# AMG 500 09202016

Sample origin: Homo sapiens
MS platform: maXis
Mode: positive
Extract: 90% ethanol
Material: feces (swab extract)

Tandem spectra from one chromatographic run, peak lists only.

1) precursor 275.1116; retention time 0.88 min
89.0611:51 90.0555:65 102.0702:59 124.0809:153 129.0999:45 129.8903:49 138.0542:41 148.0201:40 171.0271:49 171.0541:61 176.0178:41 202.0153:62 203.9540:48 206.9860:34 217.1052:38 223.0267:46 256.2745:29 259.1226:45 260.1489:54 263.1174:53 275.1113:999

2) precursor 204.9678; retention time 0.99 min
84.0474:113 118.0679:86 132.0840:110 139.0565:129 144.0780:110 146.0584:349 183.0813:222 188.0724:999 194.9499:46 200.9781:116 204.9659:110

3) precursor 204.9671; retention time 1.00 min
75.0332:147 84.9605:189 98.9963:112 113.0885:96 117.0577:108 121.9532:96 132.0603:50 144.0802:120 159.0929:96 170.0613:96 178.9978:150 183.0809:189 188.0716:999 189.1154:123 194.9414:123 195.0642:112 202.9828:89

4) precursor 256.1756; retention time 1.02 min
89.0467:83 89.0579:98 105.0429:83 133.0856:351 140.0722:107 160.9127:68 169.9319:59 174.0752:122 175.1201:56 180.9207:45 186.9353:74 195.1197:62 203.9374:134 215.0119:128 218.0582:98 232.9343:110 239.0329:128 239.1475:999

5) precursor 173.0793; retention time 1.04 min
84.0825:211 102.9709:288 104.0098:353 114.0938:158 118.9105:100 128.1058:158 131.9323:169 145.0864:92 150.0160:388 155.0682:73 163.9925:81 168.0309:200 169.9560:85 173.0789:999

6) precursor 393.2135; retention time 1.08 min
144.9935:62 146.0648:50 149.0269:133 153.0045:78 167.0336:87 168.9920:73 171.0582:82 171.1388:66 198.0308:55 207.0853:94 224.0563:48 227.1211:69 230.1375:66 234.1446:41 249.0906:73 255.0209:48 255.0920:78 260.0862:55 285.1157:46 293.0856:76 297.2619:66 299.0788:44 307.1764:94 311.1660:92 325.1458:41 327.1557:57 329.1797:103 331.1908:78 341.8380:85 348.1933:71 354.8300:53 365.1940:57 366.1961:53 377.0791:99 391.1233:44 393.2079:999

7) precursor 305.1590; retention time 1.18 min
82.0741:86 150.9822:80 183.0248:82 187.1035:84 195.8761:27 208.8891:101 212.9781:48 219.9398:95 226.8919:46 227.2108:72 229.0332:74 233.1514:40 234.8622:80 236.0428:55 238.2068:46 245.8914:46 248.9238:46 249.1886:53 259.1075:59 263.9078:169 265.8953:23 266.9049:61 276.8914:59 282.8772:44 284.0506:86 287.0940:76 298.7953:65 303.2039:78 305.1584:999

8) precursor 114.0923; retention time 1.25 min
90.9504:209 108.9563:73 114.0937:999

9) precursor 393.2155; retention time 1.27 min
100.9692:410 107.0726:295 112.9017:243 125.0355:448 126.9854:320 149.0337:538 164.9964:371 177.1147:282 178.1164:384 180.0284:576 192.0537:423 195.0120:423 229.1600:192 262.0422:512 283.0439:346 299.1344:525 302.0965:500 311.1767:295 328.2156:551 329.1837:999 345.2464:384 346.1982:500 347.1886:999 348.1902:948 352.1830:243 355.2038:627 365.2026:538 367.9891:295 375.1804:563 391.1053:359 391.3950:282

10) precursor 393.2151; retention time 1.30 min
86.1016:116 126.0590:100 132.8820:100 150.0909:65 160.0158:97 163.0303:124 166.9704:121 167.0311:73 177.9153:83 183.0137:73 193.0763:75 200.0648:67 215.0392:62 216.1202:75 219.0851:92 222.0336:97 225.0521:118 227.0365:73 230.1616:89 243.1376:135 263.7762:81 269.8433:94 271.1208:65 318.8921:129 327.1672:75 335.8740:94 336.8116:75 338.2210:92 347.1995:145 355.1876:70 359.8698:121 364.1863:73 374.8677:70 382.8939:94 391.3658:97 393.2114:999

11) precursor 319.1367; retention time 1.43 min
74.9511:145 76.0780:102 83.0908:132 104.9810:158 187.9381:149 220.0259:158 239.9862:120 249.9765:94 252.8711:124 261.1273:120 267.8826:98 281.2232:132 283.1156:77 301.0900:55 303.1443:120 313.6726:94 317.0935:192 319.1374:999

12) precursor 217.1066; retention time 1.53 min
104.0800:79 117.9709:50 129.9759:118 131.9792:150 174.1882:90 207.0524:115 215.0850:86 217.1056:999

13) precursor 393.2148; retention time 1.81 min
133.9709:55 146.9865:50 149.0255:35 151.0192:60 164.9891:45 168.0244:49 169.0472:54 172.9813:45 180.0102:44 188.8693:64 191.0096:50 199.0052:44 199.0768:40 243.0732:50 243.1261:42 271.2360:57 311.1811:49 321.1919:44 322.8816:47 325.0618:69 325.2186:64 327.1694:129 331.2065:55 333.1663:37 334.2057:52 346.1920:59 347.1843:204 347.8594:62 362.2627:57 364.8935:54 365.2007:57 366.2050:84 366.7970:62 391.1795:52 391.2028:70 393.2094:999

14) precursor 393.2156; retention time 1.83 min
84.9616:109 134.9734:68 141.0021:96 169.0338:81 185.0638:61 187.0277:86 205.0155:89 209.0115:76 217.0440:104 220.9070:71 222.9897:81 227.2012:142 235.0592:99 257.0852:109 262.9353:83 265.8091:66 274.8189:91 276.0831:73 284.2880:119 294.1215:76 318.8703:81 319.8608:58 326.8893:66 326.9496:58 328.1930:83 329.1799:86 341.2604:73 347.0522:81 347.1760:63 347.2016:71 354.1883:63 363.2514:58 365.2101:66 372.1995:71 389.2540:63 393.2123:999

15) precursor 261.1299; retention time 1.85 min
81.0355:999 84.0752:717 101.0704:922 207.0982:820 213.9797:461 232.0243:820 242.9650:768 255.0063:897

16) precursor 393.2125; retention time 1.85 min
114.9872:42 128.9908:91 131.0013:67 131.0611:59 139.0216:81 140.9830:63 143.0010:67 154.9823:52 183.0081:34 185.0135:48 188.9886:103 207.0245:71 221.1301:57 228.1318:50 239.8803:44 274.8080:87 278.9707:34 282.0989:50 285.0667:44 298.8551:77 302.8497:55 308.7603:67 312.0555:40 314.8667:69 325.1494:48 325.8045:91 327.1085:24 330.1702:63 346.7826:57 347.1814:163 357.2043:61 365.1903:34 372.8746:61 384.8645:63 393.2124:999

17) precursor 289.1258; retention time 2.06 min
118.0817:53 129.1068:142 131.0662:135 139.0070:178 143.1197:171 148.0219:146 163.0221:117 200.0944:75 220.9044:96 228.2030:85 233.9239:60 241.0074:92 256.1240:103 264.9157:85 284.9471:92 285.9162:60 287.0697:85 287.1524:82 289.1278:999

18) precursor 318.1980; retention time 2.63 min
80.0560:155 87.0458:47 89.0611:999 90.0647:60 102.0684:204 111.0763:40 124.0804:108 131.0715:36 133.0865:660 134.0906:78 146.0956:71 155.1014:69 164.1085:39 168.1069:31 177.1136:242 222.1403:27 239.1491:35

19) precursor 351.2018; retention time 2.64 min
80.0564:32 87.0459:26 89.0612:999 90.0629:63 102.0691:47 107.0697:30 111.0684:31 124.0793:24 131.0697:51 133.0875:479 134.0894:43 135.1056:22 144.0795:185 155.1048:23 166.0924:181 175.0982:33 177.1138:190 188.1106:38 221.1395:71 239.1474:23 283.1723:55 284.1783:23 331.1693:21 349.1823:69 351.1978:21

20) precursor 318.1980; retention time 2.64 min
80.0554:180 87.0458:71 89.0611:999 102.0683:269 107.0717:44 108.0756:30 109.1008:21 111.0723:107 115.0734:33 117.0616:24 124.0808:163 133.0875:602 134.0914:59 136.0747:21 142.0901:21 155.1015:65 164.0676:58 164.1027:35 177.1119:138 178.1057:21 199.1242:22 205.0715:35 215.0844:22 218.1501:26 221.1417:36 316.6650:35

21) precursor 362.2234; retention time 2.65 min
80.0558:159 87.0456:95 89.0607:999 90.0633:30 102.0684:223 111.0740:53 124.0819:197 133.0864:641 134.0903:20 142.0950:21 146.0947:43 155.1004:60 164.1049:24 177.1119:217 178.1147:26

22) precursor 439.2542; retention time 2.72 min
80.0561:53 86.0975:25 87.0455:98 89.0606:999 90.0639:39 102.0690:65 103.0434:32 107.0707:37 111.0730:27 124.0803:83 131.0775:28 133.0865:720 134.0901:63 144.0798:216 146.0961:27 155.0994:72 157.0832:22 166.0905:232 175.0935:35 177.1127:464 178.1170:46 188.1036:117 199.1272:45 207.1154:25 210.1164:23 221.1363:70 239.1504:51 265.1660:30 287.1485:21 309.1928:25 331.1719:20 347.1725:20 437.2366:578

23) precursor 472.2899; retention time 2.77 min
80.0558:92 87.0458:221 89.0613:999 91.0550:33 102.0687:210 107.0701:32 109.0566:27 109.1011:33 111.0747:44 113.0624:26 117.0554:29 117.0921:28 124.0820:175 126.0554:26 131.0691:67 133.0862:723 134.0898:49 135.0172:22 135.1004:23 135.1181:25 137.8925:26 146.0935:42 155.0998:100 166.0936:24 175.0954:38 177.1125:349 193.0480:27 193.0960:23 199.0949:25 206.7840:29 221.1368:55 222.1528:22 229.1591:24 239.1550:22 269.1463:28 393.2161:24

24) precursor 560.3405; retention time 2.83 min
80.0545:49 83.0856:30 87.0456:180 89.0598:999 90.0638:85 91.0592:34 102.0698:191 117.0731:60 124.0821:55 130.0823:45 131.0705:65 133.0860:894 146.0959:62 155.1010:215 159.1174:39 165.0675:34 167.0940:35 168.1018:54 176.1081:36 177.1127:176 178.1113:43 199.1243:54 201.1634:28 212.1408:40 221.1422:46 227.1258:27 239.1476:43 271.1288:31 276.1565:28 283.1694:37 287.1574:34 309.1926:36 360.1894:28 377.1217:28 547.3251:38 552.3104:29

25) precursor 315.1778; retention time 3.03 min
104.0578:78 108.0891:57 118.0647:86 125.0621:86 129.0661:65 131.0881:158 133.1044:101 135.1208:80 138.0756:57 143.0914:91 148.0627:75 149.0953:88 153.1273:62 159.0612:109 160.0443:88 167.0710:80 167.1470:65 169.0807:62 177.0549:78 177.1243:80 195.0874:104 206.0144:109 212.0955:78 214.1824:93 227.1241:213 229.1350:70 233.0708:109 243.1136:78 255.1090:70 271.1509:88 273.1632:101 291.1657:86 297.0986:67 313.2050:205 313.2421:143 315.1770:999

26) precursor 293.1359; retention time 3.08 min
74.8820:174 95.0869:441 106.0725:128 114.0536:154 117.0732:164 121.0852:154 128.0630:169 131.0886:123 132.0781:159 133.0864:210 134.9760:97 148.1105:154 155.1104:164 173.0790:149 175.1070:272 202.1040:174 211.1316:359 215.1310:231 220.1064:108 228.0918:149 233.1185:964 235.1351:999 238.2351:154 273.1843:72 274.2132:164 275.2059:103

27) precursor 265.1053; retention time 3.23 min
79.0536:70 102.0932:108 120.0789:114 123.1183:87 135.0772:79 145.0983:173 160.1134:84 166.0827:154 167.0933:111 174.1796:54 185.1751:51 188.1614:135 246.1407:97 247.2443:73 265.1068:999

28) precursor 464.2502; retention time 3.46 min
79.0586:76 82.0680:56 85.0668:43 91.0570:94 105.0457:62 105.0716:143 117.0672:49 119.0873:361 136.9758:58 142.0702:45 145.1043:109 147.1191:999 148.1211:164 149.0965:59 162.1399:73 171.1361:54 187.1499:79 203.1414:93 205.1617:162 207.1419:72 208.1455:49 221.0959:58 257.0571:48 265.1810:111 267.1498:48 285.1709:55 287.1535:71 326.2078:52 328.1794:87 347.1783:89 387.2051:73 405.1915:95 407.2115:119 408.2074:73 409.1596:97 414.1473:45

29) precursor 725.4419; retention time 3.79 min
117.0703:23 129.0703:24 145.1080:23 147.1202:22 159.1165:37 411.2491:999 412.2556:221 413.2664:675 414.2679:154 415.2748:38 429.2536:22 605.3057:20 723.3290:40

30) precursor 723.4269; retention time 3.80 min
148.1223:24 411.2514:999 412.2528:240 413.2663:139 414.2668:26 415.2799:24 721.4385:43

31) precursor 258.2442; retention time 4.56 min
85.1080:32 86.0521:22 115.0769:21 143.0868:22 169.0562:26 179.1412:17 182.9343:19 212.2366:50 227.1102:20 230.2484:313 231.2618:47 240.2012:25 240.2303:115 258.2443:999

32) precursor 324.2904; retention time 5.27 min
79.0536:145 81.0707:476 82.0657:101 83.0864:399 93.0709:140 95.0853:503 97.0674:156 97.1025:320 107.0871:545 109.1005:473 111.1031:112 121.0997:271 123.1169:558 125.0932:265 129.0847:118 135.1155:213 139.1091:153 149.1362:153 151.1479:140 162.8826:123 163.1497:197 165.1607:123 185.1525:137 191.1737:153 195.1754:350 209.1901:112 212.2049:109 247.2416:999 265.2551:706 266.2634:410 282.1465:104 283.2651:602 306.2805:369 307.2682:263 322.2379:118 324.2856:843

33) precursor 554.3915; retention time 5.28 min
89.0617:34 133.0873:30 227.2013:999 228.2052:199 255.2338:81 551.3178:29 554.3884:107

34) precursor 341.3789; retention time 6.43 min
79.0732:197 81.0891:503 82.0903:95 83.1043:263 86.1236:38 93.0894:38 94.0934:37 95.1073:999 96.1124:84 97.1242:169 109.1255:450 110.1293:88 111.1421:179 121.1278:67 123.1435:157 125.1610:27 131.1167:40 137.1666:96 138.1682:38 138.9010:37 146.1913:22 149.1630:33 151.1808:32 172.2030:35 177.0123:41 179.2176:74 227.1369:61 245.2780:23 263.2899:33 268.3164:28 275.3324:23 281.3392:66 323.3631:42 339.3428:192

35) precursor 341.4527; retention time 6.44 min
79.0862:24 80.0906:35 81.1064:527 95.1279:999 96.1309:42 101.1059:34 109.1492:568 110.1510:56 133.1596:44 153.1303:27 161.1975:24 177.1873:41 189.2421:35 199.2542:33 207.8189:20 219.1270:30 220.2184:25 230.0847:61 255.2328:20 339.4111:82

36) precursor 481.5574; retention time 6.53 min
81.1083:17 89.0984:36 95.1263:6 121.1514:6 122.1601:6 133.1422:19 147.1294:6 147.1879:6 151.1808:6 173.2116:5 177.9414:6 198.2160:5 239.2393:6 377.3797:6 447.8492:8 464.6724:5 478.0118:6 478.3603:5 480.0011:7 481.5574:999

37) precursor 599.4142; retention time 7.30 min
133.0851:9 145.1016:6 177.1104:5 227.2033:12 311.2984:8 312.2991:21 553.4324:5 579.4855:8 580.4836:6 597.4355:34 599.4131:999

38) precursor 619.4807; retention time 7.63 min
85.1041:26 95.0865:76 109.1018:39 127.1120:24 135.1165:23 143.1106:25 171.1386:994 172.1442:81 199.1709:291 200.1728:84 227.2024:344 228.2054:50 255.2329:999 256.2381:120 283.2668:31 311.2950:36 337.2774:23 339.3248:54 416.1560:25 417.1823:22 418.2193:20 434.2442:25 460.2206:25 561.2872:30 616.4462:42 617.4510:36

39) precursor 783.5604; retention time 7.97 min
89.0611:7 95.0847:8 106.0058:5 109.1011:5 117.0944:13 119.0876:9 121.0999:6 133.0946:6 135.1181:12 143.1058:7 151.1501:6 171.1373:62 172.1427:13 175.1390:6 199.1716:23 227.2011:258 228.2037:56 229.2074:11 255.2332:12 271.2264:5 283.2628:33 284.2687:10 309.2839:43 310.2814:33 311.2908:17 367.3593:99 368.3667:20 425.4168:6 501.3094:8 639.4353:9 779.6184:21 780.6203:28 781.6178:19 783.5605:999

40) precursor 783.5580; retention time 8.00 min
81.0709:14 89.0617:9 117.0920:12 133.0866:13 147.1171:12 171.1389:65 199.1721:25 200.1744:10 225.1904:10 227.2001:431 228.2042:90 229.1927:11 255.2321:42 283.2649:43 309.2796:51 310.2782:13 311.2882:14 367.3579:107 368.3584:27 425.4098:11 573.3333:9 659.4850:10 779.6076:17 780.6136:43 781.6158:22 783.5582:999
